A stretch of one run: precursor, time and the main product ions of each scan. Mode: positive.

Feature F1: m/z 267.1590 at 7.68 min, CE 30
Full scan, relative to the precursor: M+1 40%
98.1714[88%]
55.4638[100%]

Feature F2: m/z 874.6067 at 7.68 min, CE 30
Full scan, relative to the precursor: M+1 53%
445.9751[14%]
268.6726[15%]
227.1481[15%]
184.0737[100%]
94.2748[13%]

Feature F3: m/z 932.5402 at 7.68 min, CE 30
850.5323[28%]
739.3907[16%]
667.4683[100%]
597.0696[16%]
399.8116[13%]
359.0919[14%]
236.0579[15%]
184.0743[27%]
146.9817[26%]

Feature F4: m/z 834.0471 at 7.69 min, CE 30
750.1495[4%]
187.0817[5%]
186.0784[10%]
185.0765[17%]
184.0732[100%]
162.9640[3%]

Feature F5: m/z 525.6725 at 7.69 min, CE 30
317.8586[29%]
288.9691[28%]
133.0861[100%]
101.9353[33%]
101.8801[36%]
95.9378[28%]
89.0599[47%]
69.0470[25%]

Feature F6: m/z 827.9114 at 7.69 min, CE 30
184.0733[100%]

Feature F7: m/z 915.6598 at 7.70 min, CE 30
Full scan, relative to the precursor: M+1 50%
635.6467[55%]
272.2849[49%]
184.0744[100%]
139.1844[48%]

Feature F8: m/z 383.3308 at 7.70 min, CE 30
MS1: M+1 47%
383.3312[100%]
127.9972[32%]
109.0031[27%]
91.0956[34%]
83.9836[27%]

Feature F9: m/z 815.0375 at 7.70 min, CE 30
645.4869[6%]
361.2744[6%]
283.1573[3%]
259.8328[3%]
185.0760[4%]
184.0732[100%]
170.0588[4%]
146.9819[5%]
125.0007[3%]
86.0963[5%]

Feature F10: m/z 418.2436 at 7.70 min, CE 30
209.3934[83%]
90.2687[86%]
86.1812[99%]
75.9730[80%]
74.0699[85%]
71.1189[88%]
68.1154[89%]
65.1319[100%]
57.2491[79%]
52.0333[83%]

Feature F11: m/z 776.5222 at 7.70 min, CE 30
601.5193[12%]
593.4570[28%]
451.8213[14%]
184.0729[100%]
179.9777[13%]
146.9816[19%]
104.0330[14%]
98.9695[12%]
86.0965[19%]

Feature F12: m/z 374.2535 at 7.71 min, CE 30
218.1558[88%]
203.5886[95%]
123.2605[100%]

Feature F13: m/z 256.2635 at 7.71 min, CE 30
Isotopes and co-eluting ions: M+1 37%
256.2632[100%]
245.9792[18%]
72.6685[15%]

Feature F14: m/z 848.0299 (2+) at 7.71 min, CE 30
1130.8822[12%]
887.0067[13%]
866.5169[16%]
587.4948[12%]
526.3309[34%]
524.3159[37%]
232.3250[12%]
184.0729[100%]
176.9338[13%]
152.6420[15%]

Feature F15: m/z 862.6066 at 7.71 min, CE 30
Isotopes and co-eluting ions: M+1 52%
591.4308[4%]
390.2309[4%]
184.0733[100%]
117.0694[4%]
99.1278[4%]

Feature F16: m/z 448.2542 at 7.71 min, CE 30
378.1376[59%]
152.4196[62%]
150.5162[54%]
145.4978[55%]
136.7507[54%]
88.1122[100%]
75.8454[58%]
68.3538[54%]

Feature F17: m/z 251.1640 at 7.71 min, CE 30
116.4995[91%]
70.3731[100%]
67.2718[95%]
56.4267[96%]

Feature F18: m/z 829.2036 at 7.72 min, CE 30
185.0766[5%]
184.0734[100%]

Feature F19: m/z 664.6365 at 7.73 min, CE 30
618.3309[56%]
344.2308[66%]
202.1077[62%]
184.0742[85%]
123.1166[100%]
102.0917[70%]
77.9912[51%]
76.0675[62%]

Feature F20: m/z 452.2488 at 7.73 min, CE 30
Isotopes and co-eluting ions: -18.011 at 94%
128.9638[98%]
83.5354[89%]
80.2453[89%]
57.9434[100%]

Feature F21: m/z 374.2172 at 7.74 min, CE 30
269.2902[68%]
166.0852[59%]
121.0996[63%]
88.1119[100%]

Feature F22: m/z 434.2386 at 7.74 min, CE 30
298.7629[64%]
276.6995[75%]
245.0647[73%]
88.1121[100%]

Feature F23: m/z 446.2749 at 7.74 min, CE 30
387.1122[53%]
109.8782[55%]
88.1120[100%]
87.9222[60%]

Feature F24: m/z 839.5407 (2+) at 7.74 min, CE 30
657.4752[6%]
499.0760[5%]
359.7382[5%]
192.4310[6%]
185.0768[9%]
184.0733[100%]
154.0618[5%]
153.8870[5%]

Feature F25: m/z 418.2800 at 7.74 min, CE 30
279.1087[100%]
159.9618[97%]
120.9795[93%]
93.9621[100%]

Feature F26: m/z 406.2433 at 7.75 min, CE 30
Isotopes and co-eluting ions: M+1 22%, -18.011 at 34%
326.7650[94%]
210.8777[82%]
163.1867[100%]
68.0067[92%]

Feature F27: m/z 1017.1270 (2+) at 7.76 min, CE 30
1833.1259[24%]
1832.1243[16%]
1017.1121[16%]
1000.1432[62%]
999.6432[100%]
999.1415[88%]
367.2603[12%]
216.1240[35%]
202.1072[14%]
166.1588[37%]

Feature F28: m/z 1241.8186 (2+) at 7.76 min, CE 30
826.5228[40%]
668.4860[34%]
643.4623[38%]
399.4496[28%]
184.0734[100%]
171.1892[29%]

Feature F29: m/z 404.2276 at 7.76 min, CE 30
210.8300[51%]
132.0713[57%]
118.8524[70%]
88.1120[100%]

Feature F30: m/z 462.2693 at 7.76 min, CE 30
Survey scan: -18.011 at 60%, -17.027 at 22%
293.0093[72%]
242.3049[73%]
201.8773[69%]
88.1118[100%]

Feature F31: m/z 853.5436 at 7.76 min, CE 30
787.0516[2%]
185.0769[3%]
184.0732[100%]
146.9821[3%]
125.0004[3%]

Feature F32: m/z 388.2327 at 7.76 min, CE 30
333.2205[29%]
132.3048[28%]
88.1121[100%]
60.2566[31%]
55.6762[28%]

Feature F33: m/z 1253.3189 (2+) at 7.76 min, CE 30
1325.1854[75%]
667.4682[100%]
543.6968[66%]
375.0777[66%]
264.0212[71%]
239.1315[66%]
217.3557[79%]
184.0720[86%]
180.1931[77%]

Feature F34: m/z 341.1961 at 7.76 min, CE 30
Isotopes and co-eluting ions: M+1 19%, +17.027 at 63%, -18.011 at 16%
308.3276[93%]
177.5161[87%]
106.3920[87%]
94.9576[91%]
76.6911[90%]
59.9573[100%]

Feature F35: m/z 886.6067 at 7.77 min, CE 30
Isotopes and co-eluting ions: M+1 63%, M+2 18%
828.5514[4%]
657.4741[2%]
500.3123[3%]
393.1504[3%]
357.8299[2%]
184.0731[100%]
184.0524[4%]

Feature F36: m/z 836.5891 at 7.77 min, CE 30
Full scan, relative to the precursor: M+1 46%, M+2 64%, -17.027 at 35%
653.5061[3%]
185.0766[2%]
184.0732[100%]
124.9997[2%]

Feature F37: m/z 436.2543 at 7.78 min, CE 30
282.7449[30%]
167.0347[32%]
149.0235[100%]
131.7621[24%]
121.6514[24%]
62.2865[25%]
59.8292[25%]

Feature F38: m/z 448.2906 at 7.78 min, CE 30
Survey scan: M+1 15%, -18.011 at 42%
315.4078[24%]
124.0848[30%]
88.1121[100%]
79.7215[26%]
53.2111[28%]

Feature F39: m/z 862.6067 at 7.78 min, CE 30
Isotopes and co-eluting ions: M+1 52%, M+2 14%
307.2060[5%]
185.0766[20%]
184.0731[100%]
180.4580[5%]

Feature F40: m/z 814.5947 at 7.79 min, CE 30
631.4678[4%]
391.0810[3%]
361.2737[3%]
185.0764[3%]
184.0732[100%]
184.0522[4%]
146.9821[7%]
132.0996[3%]
105.0701[3%]
86.0962[5%]

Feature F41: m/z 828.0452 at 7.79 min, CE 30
644.4728[3%]
184.0733[100%]
146.9816[3%]

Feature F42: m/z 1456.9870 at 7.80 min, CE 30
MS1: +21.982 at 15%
804.5607[9%]
184.0730[100%]
183.7225[5%]
163.4400[5%]

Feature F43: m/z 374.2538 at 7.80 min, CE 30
362.6526[71%]
349.3359[70%]
329.1994[71%]
169.0869[100%]
134.0399[80%]
121.8771[76%]
82.0731[92%]

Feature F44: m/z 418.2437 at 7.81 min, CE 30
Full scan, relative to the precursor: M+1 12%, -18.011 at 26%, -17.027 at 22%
191.6330[73%]
88.1117[100%]
81.0116[91%]
80.5883[87%]
72.6008[79%]
56.5077[74%]

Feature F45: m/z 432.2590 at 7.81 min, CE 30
144.3185[47%]
92.6406[40%]
88.1119[100%]
80.0825[39%]

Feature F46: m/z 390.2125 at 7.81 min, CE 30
288.9497[14%]
166.4344[12%]
149.0231[100%]
130.5556[11%]
100.6233[12%]

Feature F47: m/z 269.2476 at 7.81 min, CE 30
254.1155[100%]
108.1509[83%]
80.4123[75%]
56.8154[75%]
51.7041[83%]

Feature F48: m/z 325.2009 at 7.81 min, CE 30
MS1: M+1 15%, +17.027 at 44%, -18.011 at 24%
189.1448[92%]
167.0175[100%]
112.3311[88%]
52.7042[86%]

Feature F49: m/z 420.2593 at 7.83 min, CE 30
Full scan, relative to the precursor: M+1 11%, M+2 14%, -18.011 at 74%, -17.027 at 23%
128.6186[75%]
115.8038[83%]
109.0653[100%]
99.0441[88%]
98.6608[78%]
88.1113[95%]
70.8553[79%]
51.1284[93%]

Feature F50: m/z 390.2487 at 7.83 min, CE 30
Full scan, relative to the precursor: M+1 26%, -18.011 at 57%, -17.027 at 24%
316.0617[16%]
285.1776[15%]
167.0340[24%]
149.0233[100%]
88.1118[15%]

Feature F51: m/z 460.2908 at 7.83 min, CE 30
187.2142[37%]
159.0653[100%]
142.0403[36%]
113.1013[38%]
94.0234[33%]
53.9227[33%]

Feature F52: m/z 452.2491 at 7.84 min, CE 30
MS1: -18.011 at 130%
349.6359[81%]
266.2336[84%]
168.0181[73%]
89.0591[92%]
78.2713[77%]
66.8736[85%]
52.4735[100%]
50.4562[94%]

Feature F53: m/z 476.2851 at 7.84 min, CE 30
209.8345[76%]
205.2085[82%]
123.6443[80%]
53.8575[80%]
51.0310[100%]

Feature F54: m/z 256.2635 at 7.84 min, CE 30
256.2631[100%]
193.0872[14%]
122.9033[15%]
111.0448[15%]
75.9239[16%]

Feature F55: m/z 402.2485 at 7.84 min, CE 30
88.1121[100%]
87.1252[67%]
65.8679[92%]
61.1592[70%]

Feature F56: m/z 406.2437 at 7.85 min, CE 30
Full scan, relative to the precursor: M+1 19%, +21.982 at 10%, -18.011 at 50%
157.3194[73%]
133.3451[68%]
81.5149[71%]
70.5994[100%]
68.2293[79%]
55.4902[75%]
53.3766[74%]

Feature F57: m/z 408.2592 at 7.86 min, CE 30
193.7878[98%]
124.5122[100%]
62.8845[92%]
51.2493[95%]

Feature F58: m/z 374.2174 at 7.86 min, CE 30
105.8307[59%]
88.1116[100%]
76.2622[66%]
62.0595[60%]
58.2421[68%]

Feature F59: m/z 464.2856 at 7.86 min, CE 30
164.0738[84%]
156.3550[100%]
64.9930[92%]
61.4911[90%]
50.5944[91%]

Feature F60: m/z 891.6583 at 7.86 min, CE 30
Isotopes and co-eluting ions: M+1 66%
387.8832[37%]
184.0736[100%]
111.4245[42%]

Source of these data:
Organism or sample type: Caenorhabditis elegans
Instrument: Thermo Orbitrap ID-X Tribrid
Run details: method: positive mode lipidomics, C18; material: whole worms (day 1 adults); time: day 1 adult; medium: NGM plates with OP50, 51 mM NaCl; genotype: wild type; sample source: C.Elegans tissue
Project: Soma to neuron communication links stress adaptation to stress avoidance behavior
